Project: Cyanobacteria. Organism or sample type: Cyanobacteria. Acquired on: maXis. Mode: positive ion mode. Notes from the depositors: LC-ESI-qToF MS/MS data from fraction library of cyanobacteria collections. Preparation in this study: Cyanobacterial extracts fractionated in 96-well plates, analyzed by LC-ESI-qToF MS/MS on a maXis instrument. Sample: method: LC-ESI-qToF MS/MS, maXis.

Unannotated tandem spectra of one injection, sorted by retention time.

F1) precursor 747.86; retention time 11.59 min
126.57 : 49
158.96 : 87
172.12 : 58
184.88 : 60
202.99 : 49
226.95 : 126
339.15 : 51
362.92 : 67
381.29 : 53
430.91 : 73
456.84 : 46
474.94 : 48
521.62 : 48
540.88 : 44
583.90 : 53
634.88 : 51
650.19 : 64
693.36 : 92
709.38 : 1000
709.49 : 44
709.68 : 46
710.39 : 371
711.39 : 220
729.22 : 53
744.83 : 56
745.54 : 42
745.59 : 64
747.84 : 77

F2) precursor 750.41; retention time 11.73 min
226.95 : 216
242.00 : 69
270.32 : 61
362.93 : 56
366.12 : 58
388.86 : 64
398.83 : 53
430.92 : 55
447.91 : 105
449.91 : 61
498.90 : 64
640.64 : 75
649.96 : 56
653.32 : 72
693.34 : 149
694.35 : 84
695.50 : 67
708.37 : 78
708.65 : 55
709.38 : 1000
710.39 : 500
711.38 : 601
711.51 : 55
712.38 : 216
746.85 : 157
747.66 : 70
747.85 : 151
748.85 : 61

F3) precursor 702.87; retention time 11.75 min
158.97 : 182
194.09 : 61
226.95 : 912
227.95 : 97
229.51 : 60
254.91 : 58
274.99 : 64
301.17 : 64
345.17 : 85
350.82 : 103
362.93 : 352
364.94 : 63
429.36 : 63
430.91 : 1000
431.13 : 63
431.92 : 122
432.16 : 66
498.90 : 312
499.90 : 76
521.73 : 60
564.97 : 67
566.89 : 307
567.91 : 60
602.80 : 61
634.88 : 89
669.48 : 82
699.01 : 66
702.86 : 134

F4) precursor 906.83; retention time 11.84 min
83.12 : 77
129.33 : 70
158.96 : 268
226.95 : 1000
243.95 : 77
294.94 : 251
346.18 : 73
362.92 : 381
392.94 : 70
396.42 : 270
403.33 : 79
430.91 : 526
431.93 : 94
433.92 : 70
498.90 : 132
538.26 : 70
566.89 : 260
587.26 : 70
598.47 : 70
631.24 : 135
634.88 : 316
635.88 : 79
636.88 : 84
702.87 : 436
770.86 : 208
771.86 : 80
772.87 : 101
838.83 : 123

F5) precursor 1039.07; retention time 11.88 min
80.69 : 98
143.37 : 64
158.96 : 68
226.95 : 380
227.73 : 62
242.93 : 60
294.94 : 71
328.22 : 72
362.92 : 135
430.92 : 162
446.89 : 60
451.23 : 57
498.90 : 129
509.57 : 54
530.53 : 1000
531.53 : 262
532.51 : 60
702.86 : 118
770.85 : 110
840.85 : 62
855.82 : 56
898.80 : 75
906.82 : 186
907.85 : 113
973.75 : 68
974.81 : 86
1037.05 : 62
1039.08 : 92

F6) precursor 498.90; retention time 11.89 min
116.32 : 50
158.96 : 172
226.95 : 1000
227.09 : 51
227.95 : 104
228.96 : 43
294.94 : 64
320.86 : 48
327.88 : 46
356.10 : 48
362.93 : 245
363.09 : 49
430.91 : 80
456.84 : 42
490.85 : 46
495.57 : 131
496.31 : 77
496.56 : 74

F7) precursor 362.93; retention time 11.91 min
65.08 : 66
69.15 : 72
135.08 : 59
141.81 : 66
146.12 : 69
158.96 : 571
159.97 : 67
226.95 : 1000
227.95 : 73
229.19 : 59
263.13 : 64
320.86 : 62
361.14 : 67
361.19 : 56
361.22 : 76
362.67 : 75
363.16 : 48
363.21 : 75
363.25 : 94

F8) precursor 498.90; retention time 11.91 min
82.97 : 41
158.97 : 72
159.96 : 42
161.01 : 43
193.37 : 43
198.95 : 55
226.95 : 1000
227.96 : 42
230.93 : 42
254.28 : 48
255.30 : 52
278.18 : 42
294.94 : 78
360.34 : 53
362.93 : 143
430.91 : 111
495.56 : 71
496.32 : 57
496.54 : 58
496.79 : 47
497.39 : 49

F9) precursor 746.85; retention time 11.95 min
158.96 : 92
200.95 : 67
226.95 : 173
236.13 : 67
252.88 : 76
333.07 : 81
341.02 : 60
362.93 : 69
404.95 : 90
411.90 : 79
430.92 : 83
546.87 : 76
556.94 : 62
579.87 : 64
590.15 : 69
592.80 : 74
608.93 : 66
634.87 : 62
642.44 : 64
694.33 : 54
709.00 : 62
709.37 : 1000
710.38 : 197
711.40 : 130
742.82 : 76
744.82 : 111
746.85 : 380
747.19 : 111

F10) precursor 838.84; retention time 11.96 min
62.92 : 51
158.96 : 211
209.05 : 53
226.95 : 1000
227.95 : 55
228.96 : 103
294.93 : 115
295.94 : 55
332.15 : 58
362.93 : 264
363.93 : 51
380.25 : 50
388.84 : 50
410.28 : 58
430.91 : 388
431.92 : 53
435.80 : 59
447.92 : 55
498.90 : 112
566.89 : 239
568.87 : 81
583.43 : 55
610.73 : 50
634.88 : 166
636.88 : 100
702.86 : 313
770.86 : 77
838.83 : 69

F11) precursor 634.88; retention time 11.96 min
105.79 : 68
158.96 : 617
159.96 : 81
226.95 : 1000
227.96 : 109
255.28 : 68
294.94 : 63
295.09 : 70
310.35 : 94
350.39 : 76
362.93 : 926
363.52 : 61
363.93 : 63
430.91 : 706
431.06 : 81
431.92 : 126
432.93 : 91
482.55 : 68
498.90 : 251
499.91 : 61
536.58 : 81
566.88 : 100
566.90 : 94
569.38 : 68
616.54 : 67
632.44 : 74
634.86 : 87
634.90 : 148

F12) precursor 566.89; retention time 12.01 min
57.97 : 47
90.98 : 43
101.24 : 52
154.79 : 66
158.96 : 307
226.95 : 1000
227.97 : 52
254.28 : 45
269.31 : 46
282.33 : 49
294.94 : 316
362.93 : 765
363.93 : 151
364.93 : 75
366.95 : 45
430.91 : 642
454.11 : 49
498.91 : 80
549.60 : 49
566.62 : 62

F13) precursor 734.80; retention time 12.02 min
106.95 : 100
158.96 : 437
226.95 : 1000
244.92 : 78
268.97 : 87
294.93 : 134
320.90 : 117
362.93 : 249
363.93 : 104
388.86 : 100
422.88 : 80
430.91 : 489
461.30 : 117
498.90 : 95
507.22 : 78
510.79 : 82
566.89 : 115
567.89 : 128
574.86 : 80
596.85 : 91
599.84 : 82
634.86 : 67
664.49 : 97
672.70 : 87
694.99 : 108
731.64 : 76
731.82 : 82
732.84 : 106

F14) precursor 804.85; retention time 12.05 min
158.96 : 311
208.96 : 84
226.90 : 104
226.95 : 1000
227.95 : 78
235.13 : 78
299.16 : 72
300.89 : 84
323.22 : 88
336.92 : 76
362.93 : 198
363.93 : 164
409.33 : 78
430.91 : 230
431.91 : 84
447.22 : 78
498.89 : 190
500.92 : 82
566.89 : 156
598.83 : 96
634.87 : 196
669.24 : 76
669.82 : 94
702.86 : 76
703.85 : 84
801.50 : 84
802.62 : 76
804.51 : 92

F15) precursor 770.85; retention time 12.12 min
91.43 : 53
158.96 : 296
159.96 : 78
226.95 : 1000
227.95 : 106
228.95 : 85
263.13 : 93
264.13 : 56
272.18 : 69
294.94 : 82
362.92 : 183
382.30 : 60
430.91 : 532
431.91 : 119
469.06 : 56
498.90 : 585
499.90 : 90
506.31 : 76
566.88 : 346
566.98 : 118
568.90 : 69
620.98 : 58
634.87 : 216
694.84 : 52
702.85 : 178
703.88 : 88
770.74 : 90
770.84 : 73

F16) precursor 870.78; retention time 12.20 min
158.96 : 172
174.94 : 91
208.64 : 91
226.95 : 1000
227.95 : 91
242.93 : 91
294.94 : 105
326.89 : 119
351.25 : 111
352.80 : 87
362.93 : 135
430.91 : 269
439.15 : 107
463.87 : 89
465.17 : 79
465.24 : 89
494.57 : 87
566.89 : 208
591.57 : 107
634.89 : 152
635.86 : 85
660.89 : 77
702.88 : 135
867.53 : 101
867.58 : 85
867.78 : 119
870.49 : 89
870.57 : 79

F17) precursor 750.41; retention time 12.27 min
146.12 : 75
158.96 : 78
226.95 : 261
268.96 : 55
270.98 : 55
294.94 : 54
322.88 : 80
430.91 : 145
466.53 : 101
611.01 : 76
619.54 : 55
655.32 : 55
679.36 : 55
693.35 : 58
694.35 : 110
703.93 : 63
709.17 : 58
709.38 : 1000
710.38 : 239
710.48 : 61
711.38 : 537
711.47 : 55
712.38 : 205
713.38 : 98
713.70 : 55
746.85 : 187
747.85 : 194
748.85 : 92

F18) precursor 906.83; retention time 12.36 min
113.66 : 66
158.96 : 192
200.95 : 69
226.95 : 1000
227.27 : 81
227.96 : 72
294.94 : 140
312.92 : 94
353.24 : 66
362.93 : 384
364.94 : 68
420.89 : 118
430.92 : 244
431.91 : 97
432.92 : 74
452.98 : 66
498.90 : 201
566.89 : 273
624.77 : 80
634.88 : 391
635.88 : 98
636.89 : 95
702.86 : 245
770.85 : 494
771.85 : 126
772.87 : 72
838.84 : 158
904.55 : 92

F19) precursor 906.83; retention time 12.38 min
118.24 : 79
158.96 : 161
209.71 : 55
226.95 : 1000
227.96 : 94
252.09 : 58
284.25 : 61
285.11 : 52
292.96 : 52
294.94 : 60
296.94 : 56
301.17 : 70
362.92 : 291
430.91 : 186
436.07 : 60
437.16 : 57
459.29 : 53
498.91 : 231
566.89 : 323
630.79 : 62
634.88 : 430
702.87 : 239
724.93 : 57
770.86 : 320
772.87 : 61
819.79 : 56
838.83 : 73
876.58 : 57

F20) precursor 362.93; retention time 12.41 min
146.98 : 61
158.96 : 716
171.04 : 59
226.95 : 1000
227.96 : 58
277.14 : 75
294.76 : 55
295.15 : 61
361.36 : 55
363.16 : 56
363.24 : 115

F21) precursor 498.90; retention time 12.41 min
90.98 : 46
158.96 : 154
226.95 : 1000
228.95 : 41
362.93 : 232
363.01 : 42
363.92 : 78
388.85 : 41
430.92 : 56
495.56 : 91
496.56 : 51

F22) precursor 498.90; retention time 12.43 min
158.96 : 149
184.89 : 84
207.85 : 50
226.46 : 41
226.84 : 50
226.95 : 1000
227.16 : 44
227.96 : 61
294.94 : 135
327.65 : 56
362.93 : 192
363.92 : 49
364.93 : 51
371.62 : 45
388.85 : 61
430.91 : 124
467.78 : 53
495.57 : 123
496.30 : 49
496.54 : 114

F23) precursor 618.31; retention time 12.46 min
81.29 : 87
133.00 : 98
200.96 : 96
287.12 : 93
297.10 : 85
315.05 : 629
316.06 : 112
317.05 : 344
318.05 : 93
333.07 : 1000
334.07 : 162
335.07 : 353
336.06 : 89
340.37 : 85
362.92 : 149
390.51 : 127
521.22 : 554
522.22 : 234
523.22 : 172
562.26 : 95
563.24 : 129
577.29 : 608
577.36 : 160
578.29 : 178
579.28 : 220
580.28 : 158
614.61 : 89
618.32 : 160

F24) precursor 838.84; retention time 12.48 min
158.96 : 157
205.14 : 55
216.93 : 56
226.95 : 1000
227.26 : 55
227.95 : 55
278.17 : 70
291.19 : 64
294.94 : 149
298.98 : 66
348.30 : 57
352.89 : 55
362.93 : 186
430.91 : 298
431.91 : 105
440.92 : 70
460.83 : 60
498.90 : 118
566.89 : 289
567.88 : 107
601.19 : 66
627.56 : 56
634.88 : 244
635.87 : 100
650.82 : 56
702.86 : 333
704.87 : 94
770.83 : 62

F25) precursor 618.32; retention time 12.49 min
77.00 : 111
128.64 : 107
137.11 : 89
201.10 : 89
226.96 : 135
237.11 : 155
243.03 : 117
270.33 : 97
277.00 : 93
301.02 : 111
315.06 : 839
316.06 : 300
317.05 : 323
333.07 : 1000
334.07 : 244
335.06 : 284
521.22 : 885
521.28 : 89
522.23 : 496
523.22 : 187
524.23 : 93
562.24 : 113
563.24 : 99
577.29 : 957
578.29 : 337
579.29 : 323
580.29 : 157
614.39 : 97

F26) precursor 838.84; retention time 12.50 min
158.96 : 188
175.96 : 51
185.58 : 47
186.47 : 57
226.95 : 1000
228.96 : 49
294.94 : 114
362.93 : 144
363.94 : 50
364.93 : 54
430.92 : 261
487.93 : 55
498.91 : 141
529.50 : 49
531.27 : 55
566.89 : 360
566.97 : 56
568.91 : 49
634.87 : 150
635.86 : 65
702.86 : 245
703.88 : 55
704.97 : 57
770.86 : 74
836.75 : 57
837.10 : 54
838.55 : 52
838.84 : 106
